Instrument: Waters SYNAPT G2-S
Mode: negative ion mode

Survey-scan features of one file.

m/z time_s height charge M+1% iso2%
341.832 836 8.5e2 - - -
479.744 836 8.3e2 - - -
136.910 836 8.1e2 - - -
188.933 836 7.7e2 - - -
524.741 836 7.2e2 - - -
307.856 837 1.1e4 1 23 8
190.928 837 1.0e4 1 6 -
145.931 837 9.0e3 - - -
146.938 837 6.7e3 - - -
263.866 837 5.8e3 1 16 -
340.836 837 4.0e3 1 22 25
352.854 837 3.4e3 1 14 -
262.858 837 3.3e3 - - -
521.773 837 2.2e3 - - -
101.941 837 2.1e3 - - -
456.756 837 1.5e3 - - -
408.822 837 1.4e3 - - -
218.867 837 1.4e3 - - -
339.828 837 1.3e3 - - -
525.715 837 1.3e3 - - -
225.897 837 1.2e3 - - -
492.772 837 1.2e3 - - -
570.714 837 1.0e3 - - -
375.842 837 1.0e3 - - -
161.925 837 9.4e2 - - -
440.763 837 8.7e2 - - -
498.785 837 8.3e2 - - -
264.873 837 8.1e2 - - -
117.935 837 7.4e2 - - -
407.816 837 7.0e2 - - -
247.896 837 6.9e2 - - -
638.704 837 6.9e2 - - -
328.826 837 6.7e2 - - -
453.786 839 3.8e3 1 22 24
217.861 839 3.0e3 - - -
195.912 839 2.8e3 - - -
424.785 839 2.1e3 - - -
180.899 839 2.0e3 - - -
457.763 839 1.7e3 - - -
408.788 839 1.5e3 - - -
163.928 839 1.4e3 - - -
305.861 839 1.3e3 - - -
218.869 839 1.1e3 - - -
310.859 839 9.9e2 - - -
476.773 839 9.5e2 - - -
334.862 839 9.3e2 - - -
395.782 839 8.4e2 - - -
296.847 839 8.1e2 - - -
456.787 839 7.4e2 - - -
276.895 839 7.3e2 - - -
258.915 839 6.9e2 - - -
409.820 839 6.7e2 - - -
207.931 840 2.5e3 - - -
297.827 840 2.4e3 - - -
135.902 840 2.0e3 - - -
207.918 840 1.6e3 - - -
253.837 840 1.2e3 - - -
166.910 840 1.2e3 - - -
153.900 840 1.2e3 - - -
299.823 840 1.1e3 - - -
554.719 840 1.1e3 - - -
123.902 840 9.3e2 - - -
364.798 840 8.9e2 - - -
486.765 840 8.9e2 - - -
599.716 840 7.9e2 - - -
281.854 840 7.3e2 - - -
379.782 840 6.9e2 - - -
168.887 842 5.4e3 - - -
214.880 842 4.5e3 - - -
324.846 842 2.5e3 - - -
278.853 842 2.5e3 - - -
224.908 842 2.5e3 - - -
180.919 842 2.3e3 - - -
311.833 842 2.0e3 1 32 -
170.884 842 2.0e3 - - -
141.869 842 1.5e3 - - -
104.928 842 1.5e3 - - -
184.876 842 1.4e3 - - -
143.865 842 1.4e3 - - -
187.860 842 1.4e3 - - -
178.915 842 1.3e3 - - -
189.857 842 1.2e3 - - -
197.890 842 1.1e3 - - -
541.713 842 9.1e2 - - -
353.851 842 7.6e2 - - -
195.906 843 1.7e4 - - -
241.899 843 9.1e3 - - -
243.900 843 5.3e3 - - -
149.913 843 4.0e3 - - -
245.895 843 3.0e3 - - -
122.894 843 2.9e3 - - -
141.867 843 1.6e3 - - -
256.893 843 1.2e3 - - -
191.945 843 1.0e3 - - -
197.905 843 9.7e2 - - -
61.988 843 9.6e2 - - -
252.916 843 9.6e2 - - -
124.891 843 9.2e2 - - -
146.963 843 8.9e2 - - -
295.841 843 8.4e2 - - -
314.818 843 7.2e2 - - -
116.928 844 8.5e3 - - -
294.830 844 2.7e3 - - -
216.853 844 1.8e3 - - -
261.850 844 1.8e3 - - -
172.864 844 1.8e3 - - -
333.780 844 1.6e3 - - -
265.828 844 1.4e3 - - -
362.783 844 1.3e3 - - -
99.925 844 1.2e3 - - -
411.757 844 1.1e3 - - -
242.887 844 9.2e2 - - -
378.777 844 8.6e2 - - -
272.789 844 8.4e2 - - -
463.765 844 6.8e2 - - -
135.971 846 1.1e4 1 3 4
173.871 846 2.4e3 - - -
250.840 846 1.5e3 - - -
117.928 846 1.1e3 - - -
446.764 846 7.0e2 - - -
144.923 847 1.3e3 - - -
125.873 848 2.9e3 - - -
215.868 848 1.7e3 - - -
127.870 848 1.6e3 - - -
221.842 848 1.4e3 - - -
207.837 848 1.4e3 - - -
137.899 848 7.6e2 - - -
197.807 848 7.2e2 - - -
211.908 848 7.1e2 - - -
185.884 850 1.6e3 - - -
162.839 850 1.3e3 - - -
205.840 850 1.1e3 - - -
160.842 850 9.9e2 - - -
231.872 850 8.9e2 - - -
219.845 851 1.9e3 - - -
229.874 855 1.4e3 1 19 -
262.861 856 1.2e3 - - -
420.840 856 1.0e3 - - -
356.830 857 1.9e3 - - -
424.817 857 1.2e3 - - -
411.791 857 6.9e2 - - -
243.880 859 2.0e3 - - -
324.861 859 7.7e2 - - -
167.918 860 9.6e2 - - -
290.885 860 7.6e2 - - -
237.907 861 7.4e2 - - -
294.829 862 1.3e3 - - -
149.907 865 7.5e2 - - -
289.885 870 2.8e3 - - -
428.794 871 6.8e2 - - -
317.879 872 1.0e3 - - -
146.961 885 7.5e2 - - -
336.858 892 7.1e2 - - -
